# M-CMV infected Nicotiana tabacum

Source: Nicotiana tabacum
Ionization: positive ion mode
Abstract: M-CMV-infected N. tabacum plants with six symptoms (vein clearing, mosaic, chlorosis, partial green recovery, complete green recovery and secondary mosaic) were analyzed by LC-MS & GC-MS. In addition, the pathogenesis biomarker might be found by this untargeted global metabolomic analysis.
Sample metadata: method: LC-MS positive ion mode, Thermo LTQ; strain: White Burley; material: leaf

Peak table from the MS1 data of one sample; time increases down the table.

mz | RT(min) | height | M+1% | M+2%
209.1 | 0.91 | 9.4e3 | - | -
217.1 | 0.93 | 2.8e4 | - | -
88.0 | 0.93 | 2.2e4 | - | -
260.2 | 0.93 | 8.8e3 | - | -
341.2 | 0.93 | 2.9e4 | 34 | -
212.0 | 0.93 | 1.9e4 | - | -
218.1 | 0.93 | 1.6e4 | - | -
179.1 | 0.93 | 1.3e4 | - | -
266.1 | 0.93 | 1.1e4 | - | -
284.2 | 0.93 | 1.0e4 | - | -
487.1 | 0.95 | 3.4e4 | 22 | -
235.0 | 0.95 | 3.1e4 | - | -
395.2 | 0.95 | 1.4e4 | - | -
265.3 | 0.95 | 8.6e3 | - | -
395.9 | 0.96 | 3.7e4 | 16 | -
191.0 | 0.96 | 1.3e4 | - | -
252.0 | 0.96 | 1.2e4 | - | -
400.2 | 0.96 | 1.8e4 | 12 | -
192.1 | 0.96 | 1.6e4 | - | -
234.1 | 0.96 | 1.1e4 | - | -
220.1 | 0.97 | 5.2e4 | 22 | -
300.2 | 0.97 | 3.0e4 | 21 | -
233.2 | 0.97 | 1.7e4 | - | -
484.3 | 0.98 | 1.3e4 | 20 | 25
208.1 | 0.98 | 1.3e4 | - | -
174.1 | 0.99 | 3.0e4 | - | -
217.2 | 0.99 | 2.3e4 | - | -
91.0 | 0.99 | 2.2e4 | - | -
86.0 | 0.99 | 1.6e4 | - | -
346.2 | 1.01 | 1.7e4 | 19 | -
295.2 | 1.01 | 9.1e3 | - | -
130.0 | 1.01 | 4.5e4 | - | -
222.1 | 1.02 | 1.2e4 | - | -
298.2 | 1.02 | 9.3e3 | - | -
189.2 | 1.03 | 1.7e4 | - | -
194.1 | 1.03 | 1.5e4 | - | -
197.2 | 1.03 | 1.1e4 | - | -
445.2 | 1.03 | 8.8e3 | - | -
316.2 | 1.05 | 2.6e4 | - | -
87.0 | 1.05 | 1.9e4 | - | -
128.1 | 1.05 | 1.4e4 | - | -
238.2 | 1.06 | 1.8e4 | - | -
427.0 | 1.06 | 3.4e4 | 33 | -
296.8 | 1.06 | 1.2e4 | - | -
245.2 | 1.07 | 1.6e4 | - | -
296.1 | 1.07 | 9.3e3 | - | -
448.0 | 1.08 | 3.3e4 | - | -
243.1 | 1.08 | 1.5e4 | - | -
736.1 | 1.08 | 1.2e4 | - | -
317.3 | 1.08 | 1.1e4 | - | -
730.0 | 1.08 | 9.0e3 | - | -
338.3 | 1.08 | 3.0e4 | - | -
120.5 | 1.08 | 2.2e4 | - | -
357.1 | 1.08 | 9.5e3 | - | -
519.1 | 1.09 | 1.2e4 | 31 | 24
322.0 | 1.10 | 1.1e4 | - | -
431.0 | 1.10 | 4.8e4 | 16 | -
226.0 | 1.10 | 1.7e4 | - | -
608.1 | 1.10 | 1.5e4 | - | -
451.1 | 1.10 | 1.3e4 | - | -
511.9 | 1.10 | 1.1e4 | - | -
719.1 | 1.10 | 9.1e3 | - | -
306.0 | 1.11 | 4.9e4 | - | -
107.0 | 1.11 | 4.1e4 | - | -
306.9 | 1.11 | 3.3e4 | 20 | -
414.9 | 1.11 | 2.7e4 | - | -
510.0 | 1.11 | 2.6e4 | - | -
175.1 | 1.11 | 2.5e4 | - | -
402.6 | 1.11 | 2.1e4 | - | -
511.1 | 1.11 | 1.9e4 | - | -
663.4 | 1.11 | 1.3e4 | 27 | -
415.2 | 1.12 | 2.3e4 | - | -
358.2 | 1.12 | 1.8e4 | 39 | -
225.2 | 1.12 | 1.1e4 | - | -
302.0 | 1.12 | 1.4e4 | - | -
449.2 | 1.12 | 1.2e4 | 42 | -
263.2 | 1.12 | 8.9e3 | - | -
657.1 | 1.12 | 8.7e3 | - | -
114.1 | 1.13 | 4.6e4 | - | -
162.3 | 1.13 | 1.8e4 | - | -
237.0 | 1.13 | 1.1e4 | - | -
215.2 | 1.14 | 2.3e4 | - | -
220.2 | 1.14 | 1.9e4 | - | -
300.2 | 1.14 | 1.4e4 | - | -
274.2 | 1.14 | 8.4e3 | - | -
518.0 | 1.14 | 2.6e4 | - | -
229.2 | 1.14 | 2.2e4 | - | -
392.0 | 1.14 | 1.5e4 | 36 | -
457.0 | 1.14 | 1.1e4 | - | -
303.5 | 1.14 | 1.0e4 | - | -
234.1 | 1.14 | 1.0e4 | - | -
341.4 | 1.15 | 5.2e4 | 26 | -
231.1 | 1.15 | 2.7e4 | 26 | -
286.0 | 1.15 | 2.2e4 | - | -
148.2 | 1.15 | 1.8e4 | - | -
316.1 | 1.15 | 1.0e4 | - | -
314.1 | 1.16 | 2.5e4 | - | -
515.3 | 1.16 | 1.6e4 | - | -
209.2 | 1.16 | 1.2e4 | - | -
106.1 | 1.16 | 1.2e4 | - | -
308.2 | 1.16 | 1.2e4 | - | -
195.1 | 1.16 | 4.6e4 | - | -
589.0 | 1.16 | 3.5e4 | 39 | -
323.1 | 1.16 | 2.7e4 | - | -
591.1 | 1.16 | 2.5e4 | - | -
360.2 | 1.16 | 2.3e4 | - | -
219.1 | 1.16 | 1.5e4 | - | -
440.9 | 1.17 | 4.8e4 | 37 | -
638.2 | 1.17 | 1.8e4 | - | -
471.3 | 1.17 | 9.7e3 | - | -
97.0 | 1.18 | 9.9e3 | - | -
196.0 | 1.19 | 1.5e4 | - | -
80.2 | 1.20 | 2.3e4 | - | -
515.5 | 1.20 | 2.3e4 | - | -
286.3 | 1.20 | 1.3e4 | - | -
450.0 | 1.20 | 1.2e4 | - | -
236.0 | 1.20 | 1.2e4 | - | -
223.1 | 1.21 | 3.4e4 | - | -
111.0 | 1.21 | 1.3e4 | - | -
246.3 | 1.21 | 9.6e3 | - | -
354.8 | 1.22 | 2.2e4 | 13 | -
295.1 | 1.22 | 9.1e3 | - | -
441.0 | 1.23 | 3.9e4 | - | -
235.6 | 1.23 | 2.7e4 | - | -
423.2 | 1.23 | 1.1e4 | - | -
323.7 | 1.23 | 3.2e4 | - | -
110.7 | 1.23 | 2.0e4 | - | -
81.0 | 1.23 | 8.8e3 | - | -
436.1 | 1.24 | 1.3e4 | - | -
170.1 | 1.25 | 4.4e4 | - | -
144.1 | 1.25 | 3.7e4 | - | -
160.2 | 1.25 | 3.2e4 | - | -
440.3 | 1.25 | 2.5e4 | - | -
117.0 | 1.25 | 2.0e4 | - | -
111.0 | 1.26 | 1.8e4 | - | -
138.1 | 1.26 | 1.7e4 | - | -
225.1 | 1.26 | 1.6e4 | - | -
190.2 | 1.26 | 1.1e4 | - | -
364.1 | 1.26 | 9.0e3 | - | -
258.3 | 1.26 | 4.9e4 | - | -
172.1 | 1.26 | 3.5e4 | - | -
401.4 | 1.26 | 2.7e4 | - | -
352.3 | 1.26 | 2.4e4 | - | -
224.1 | 1.26 | 2.2e4 | - | -
288.3 | 1.26 | 2.1e4 | - | -
230.2 | 1.26 | 1.8e4 | - | -
353.3 | 1.26 | 1.0e4 | - | -
292.2 | 1.27 | 3.1e4 | 28 | -
224.8 | 1.27 | 2.2e4 | - | -
406.9 | 1.27 | 2.1e4 | 20 | -
354.4 | 1.27 | 1.7e4 | - | -
316.1 | 1.27 | 5.1e4 | - | -
401.7 | 1.27 | 4.3e4 | 15 | -
614.9 | 1.27 | 1.2e4 | - | -
237.0 | 1.27 | 1.2e4 | - | -
522.2 | 1.27 | 1.0e4 | - | -
321.3 | 1.27 | 9.6e3 | - | -
214.2 | 1.27 | 9.3e3 | - | -
215.1 | 1.28 | 4.5e4 | - | -
310.3 | 1.28 | 8.7e3 | - | -
341.2 | 1.29 | 2.0e4 | 33 | -
227.1 | 1.29 | 1.5e4 | - | -
297.2 | 1.29 | 9.1e3 | - | -
200.1 | 1.29 | 2.3e4 | - | -
344.2 | 1.29 | 1.7e4 | - | -
323.2 | 1.29 | 9.3e3 | - | -
482.3 | 1.30 | 3.9e4 | 19 | 12
296.2 | 1.30 | 8.9e3 | - | -
338.7 | 1.31 | 3.6e4 | 19 | -
234.0 | 1.31 | 2.3e4 | - | -
245.1 | 1.31 | 1.4e4 | - | -
266.9 | 1.31 | 2.6e4 | - | -
129.1 | 1.31 | 1.9e4 | - | -
320.3 | 1.31 | 1.3e4 | - | -
107.0 | 1.32 | 3.1e4 | - | -
206.1 | 1.32 | 2.5e4 | - | -
289.4 | 1.32 | 1.6e4 | - | -
322.0 | 1.32 | 1.5e4 | - | -
366.2 | 1.32 | 1.5e4 | - | -
290.1 | 1.32 | 1.3e4 | - | -
536.1 | 1.32 | 8.4e3 | - | -
221.2 | 1.33 | 1.8e4 | - | -
288.1 | 1.33 | 1.6e4 | - | -
146.2 | 1.33 | 1.4e4 | - | -
219.1 | 1.33 | 1.1e4 | - | -
266.1 | 1.33 | 8.5e3 | - | -
148.0 | 1.33 | 2.5e4 | - | -
145.1 | 1.33 | 2.2e4 | - | -
259.1 | 1.33 | 1.9e4 | - | -
241.2 | 1.33 | 1.8e4 | - | -
177.1 | 1.33 | 1.5e4 | - | -
274.2 | 1.33 | 1.4e4 | - | -
95.4 | 1.33 | 1.4e4 | - | -
346.2 | 1.33 | 1.2e4 | - | -
214.0 | 1.33 | 1.1e4 | - | -
251.2 | 1.33 | 1.1e4 | - | -
192.1 | 1.33 | 1.0e4 | - | -
306.2 | 1.33 | 8.7e3 | - | -
341.1 | 1.34 | 1.6e4 | - | -
324.9 | 1.34 | 1.5e4 | - | -
